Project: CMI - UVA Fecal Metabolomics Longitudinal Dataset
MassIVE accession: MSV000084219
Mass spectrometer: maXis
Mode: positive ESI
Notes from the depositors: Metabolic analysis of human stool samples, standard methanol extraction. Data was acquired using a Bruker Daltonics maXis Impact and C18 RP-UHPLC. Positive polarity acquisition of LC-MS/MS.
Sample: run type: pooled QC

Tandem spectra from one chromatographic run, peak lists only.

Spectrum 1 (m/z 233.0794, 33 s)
"peak_mz","int"
"84.9587","0.228"
"105.0363","0.085"
"125.9814","0.085"
"131.9839","0.069"
"142.0716","0.065"
"145.0191","0.134"
"179.9207","0.070"
"181.0368","0.070"
"190.9628","0.115"
"233.0806","1.000"

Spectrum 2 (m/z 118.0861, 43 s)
"peak_mz","int"
"103.9438","0.107"
"118.0866","1.000"

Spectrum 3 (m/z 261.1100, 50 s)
"peak_mz","int"
"84.9615","0.171"
"107.9540","0.163"
"169.0182","0.194"
"183.1460","0.179"
"190.9975","0.246"
"191.0683","0.171"
"200.0170","0.187"
"207.1362","0.147"
"213.9773","0.147"
"261.1136","1.000"

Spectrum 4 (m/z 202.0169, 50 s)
"peak_mz","int"
"95.0488","0.195"
"97.9682","0.507"
"100.9369","0.278"
"102.0953","0.205"
"112.9543","0.200"
"113.9609","0.625"
"118.9431","0.717"
"136.9514","0.263"
"141.9568","0.683"
"159.9721","1.000"

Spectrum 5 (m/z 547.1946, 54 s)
"peak_mz","int"
"200.9134","0.075"
"233.0769","0.260"
"234.0789","0.072"
"336.8558","0.081"
"337.1118","1.000"
"338.0957","0.079"
"343.9214","0.102"
"355.0927","0.081"
"417.3686","0.111"
"430.0142","0.075"

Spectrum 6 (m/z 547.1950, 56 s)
"peak_mz","int"
"190.8899","0.046"
"203.9260","0.049"
"233.0755","0.130"
"251.0596","0.046"
"337.1030","1.000"
"338.1128","0.168"
"339.1145","0.059"
"339.4082","0.052"
"375.0742","0.058"
"401.1684","0.049"

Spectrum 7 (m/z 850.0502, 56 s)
"peak_mz","int"
"115.0423","0.156"
"227.9354","0.181"
"451.9607","0.139"
"480.0253","0.153"
"543.9730","0.139"
"563.9688","0.167"
"655.9609","0.191"
"694.0012","0.194"
"808.0095","1.000"
"809.0071","0.389"

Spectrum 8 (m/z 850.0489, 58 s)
"peak_mz","int"
"227.9277","0.134"
"246.9109","0.085"
"319.9358","0.123"
"371.0099","0.102"
"412.3312","0.093"
"633.7377","0.093"
"675.9764","0.153"
"807.9939","1.000"
"809.0109","0.236"
"850.0605","0.113"

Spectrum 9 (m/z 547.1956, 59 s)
"peak_mz","int"
"77.0366","0.104"
"159.0301","0.089"
"190.8876","0.100"
"233.0855","0.080"
"277.9753","0.087"
"331.9810","0.072"
"337.1048","1.000"
"400.0817","0.072"
"404.0734","0.091"
"454.4973","0.072"

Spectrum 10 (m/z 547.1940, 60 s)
"peak_mz","int"
"112.9878","0.067"
"215.8661","0.087"
"233.0783","0.121"
"256.9717","0.072"
"332.9796","0.070"
"337.1060","1.000"
"338.1073","0.201"
"358.0026","0.077"
"395.0150","0.087"
"432.4778","0.074"

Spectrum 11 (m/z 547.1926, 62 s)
"peak_mz","int"
"139.9603","0.100"
"174.9908","0.074"
"192.8862","0.077"
"233.0773","0.222"
"321.9340","0.083"
"337.1034","1.000"
"338.1033","0.092"
"339.1201","0.114"
"365.9445","0.100"
"415.8711","0.077"

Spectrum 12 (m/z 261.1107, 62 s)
"peak_mz","int"
"84.0436","0.168"
"141.9587","0.146"
"154.9977","0.154"
"165.0083","0.161"
"190.9944","0.239"
"197.0145","0.143"
"199.0619","0.146"
"216.0201","0.179"
"242.9300","0.146"
"261.1126","1.000"

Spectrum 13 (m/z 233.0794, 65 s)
"peak_mz","int"
"84.9587","0.873"
"125.0361","0.144"
"125.9828","0.190"
"144.0025","0.157"
"144.9967","0.125"
"145.0149","0.192"
"162.9680","0.274"
"198.9874","0.141"
"216.0347","0.138"
"233.0792","1.000"

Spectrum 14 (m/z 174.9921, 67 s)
"peak_mz","int"
"82.9797","0.190"
"84.9605","1.000"
"119.0016","0.230"
"131.0004","0.309"
"132.9961","0.224"
"141.0915","0.315"
"149.0102","0.159"
"156.9596","0.207"
"158.0067","0.190"
"158.9713","0.166"

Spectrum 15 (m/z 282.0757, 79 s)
"peak_mz","int"
"83.0860","0.090"
"105.0057","0.124"
"174.9898","0.093"
"182.0591","1.000"
"183.0598","0.113"
"210.0547","0.201"
"235.0860","0.116"
"238.0872","0.378"
"239.0888","0.090"
"240.0449","0.104"

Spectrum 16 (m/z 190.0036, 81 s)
"peak_mz","int"
"84.9594","1.000"
"125.9862","0.348"
"144.0015","0.090"
"148.0973","0.090"
"154.0238","0.074"
"158.0366","0.157"
"161.0150","0.073"
"162.9825","0.113"
"163.0264","0.145"
"181.0449","0.103"

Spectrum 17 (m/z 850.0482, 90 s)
"peak_mz","int"
"175.9864","0.225"
"176.9859","0.133"
"250.9105","0.127"
"307.8364","0.133"
"563.9651","0.272"
"646.3320","0.133"
"676.0172","0.145"
"808.0073","1.000"
"809.0031","0.266"
"850.0490","0.204"

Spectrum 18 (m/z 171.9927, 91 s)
"peak_mz","int"
"81.0721","0.107"
"84.9591","1.000"
"102.9658","0.123"
"117.9353","0.073"
"127.9696","0.085"
"133.0147","0.090"
"143.9979","0.073"
"144.9938","0.107"
"155.1102","0.206"
"157.9777","0.121"

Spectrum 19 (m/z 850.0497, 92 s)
"peak_mz","int"
"183.0846","0.128"
"233.9915","0.106"
"245.0147","0.091"
"319.9358","0.121"
"333.3481","0.113"
"350.8943","0.092"
"675.9934","0.104"
"807.9991","1.000"
"809.0106","0.249"
"850.0505","0.087"

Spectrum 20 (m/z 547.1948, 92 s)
"peak_mz","int"
"192.9668","0.088"
"233.0768","0.113"
"247.1005","0.096"
"337.1058","1.000"
"338.1052","0.397"
"409.0442","0.091"
"413.4858","0.083"
"438.4182","0.118"
"457.2729","0.162"
"477.0303","0.086"

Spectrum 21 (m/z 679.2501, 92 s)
"peak_mz","int"
"337.1102","0.712"
"338.1119","0.196"
"365.1355","1.000"
"366.1380","0.346"
"422.4084","0.160"
"480.4955","0.131"
"521.5436","0.121"
"561.5164","0.121"
"583.9589","0.134"
"648.7441","0.144"

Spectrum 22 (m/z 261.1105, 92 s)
"peak_mz","int"
"100.0753","0.134"
"115.0276","0.157"
"120.0263","0.142"
"143.0053","0.230"
"186.9877","0.192"
"199.9691","0.138"
"211.0103","0.180"
"214.9702","0.138"
"251.0455","0.138"
"261.1120","1.000"

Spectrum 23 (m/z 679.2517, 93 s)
"peak_mz","int"
"152.9850","0.119"
"234.9828","0.119"
"261.9486","0.131"
"337.1049","0.322"
"338.0994","0.169"
"365.1382","1.000"
"366.1452","0.222"
"406.9252","0.122"
"450.8927","0.116"
"637.5339","0.131"

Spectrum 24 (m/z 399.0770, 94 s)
"peak_mz","int"
"105.0317","0.140"
"149.0602","0.227"
"162.9009","0.144"
"175.9565","0.133"
"215.0221","0.277"
"250.0031","0.209"
"285.0725","0.324"
"337.1100","1.000"
"338.1066","0.360"
"399.0793","0.410"

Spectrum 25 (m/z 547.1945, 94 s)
"peak_mz","int"
"161.0338","0.067"
"233.0819","0.183"
"323.0958","0.105"
"337.1056","1.000"
"338.1108","0.067"
"349.0304","0.080"
"371.0854","0.071"
"377.2632","0.078"
"403.9285","0.067"
"473.5771","0.077"

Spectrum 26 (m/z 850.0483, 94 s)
"peak_mz","int"
"175.0072","0.204"
"227.9247","0.219"
"228.9186","0.264"
"245.9329","0.209"
"271.9733","0.184"
"299.9351","0.189"
"337.9449","0.299"
"699.7922","0.259"
"807.9250","0.199"
"808.0061","1.000"

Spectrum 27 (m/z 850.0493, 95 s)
"peak_mz","int"
"154.9982","0.149"
"245.9341","0.216"
"299.9286","0.210"
"346.9506","0.125"
"364.8356","0.146"
"634.7812","0.168"
"674.8283","0.149"
"675.9668","0.152"
"807.9959","1.000"
"808.9852","0.152"

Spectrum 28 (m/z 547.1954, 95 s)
"peak_mz","int"
"85.0268","0.096"
"127.0749","0.109"
"134.8784","0.085"
"233.0836","0.149"
"244.9443","0.107"
"266.9695","0.085"
"337.1068","1.000"
"338.1047","0.245"
"399.9636","0.093"
"459.1482","0.117"

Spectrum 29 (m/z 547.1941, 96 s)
"peak_mz","int"
"122.0544","0.085"
"179.0082","0.077"
"221.1138","0.075"
"233.0898","0.115"
"267.0325","0.109"
"337.1073","1.000"
"338.1173","0.211"
"339.1031","0.085"
"379.9492","0.081"
"452.0128","0.090"

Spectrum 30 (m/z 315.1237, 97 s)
"peak_mz","int"
"105.0331","0.309"
"106.0374","0.037"
"149.0598","1.000"
"150.0633","0.101"
